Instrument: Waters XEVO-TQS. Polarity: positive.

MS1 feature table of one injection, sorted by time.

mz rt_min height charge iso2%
216.936 1.24 3.3e6 - -
129.267 1.24 3.2e6 - -
217.064 1.24 3.2e6 - -
217.384 1.24 3.0e6 - -
195.484 1.24 3.0e6 - -
195.420 1.24 3.0e6 - -
217.000 1.24 2.8e6 - -
178.065 1.24 2.8e6 - -
217.320 1.24 2.4e6 - -
184.853 1.24 2.1e6 - -
204.705 1.24 2.0e6 - -
196.252 1.24 1.8e6 - -
174.479 1.24 1.5e6 - -
184.213 1.27 4.4e6 - -
204.961 1.27 2.2e6 - -
140.154 1.31 1.1e7 - -
139.834 1.31 1.1e7 - -
140.090 1.31 8.6e6 - -
139.770 1.31 7.8e6 - -
140.282 1.31 6.9e6 - -
110.695 1.31 4.1e6 - -
183.637 1.31 2.6e6 - -
140.026 1.34 9.0e6 - -
139.962 1.34 8.7e6 - -
139.706 1.34 7.4e6 - -
139.577 1.34 7.2e6 - -
139.642 1.34 7.0e6 - -
278.538 1.34 2.3e6 - -
203.745 1.34 2.2e6 - -
139.898 1.38 9.5e6 - -
140.218 1.38 7.1e6 - -
144.060 1.38 2.0e6 - -
215.079 1.38 1.6e6 - -
204.129 1.41 3.0e6 - -
203.937 1.41 2.8e6 - -
203.873 1.41 2.5e6 - -
150.336 1.41 2.4e6 - -
124.656 1.44 3.5e6 - -
204.193 1.44 3.0e6 - -
204.065 1.44 2.9e6 - -
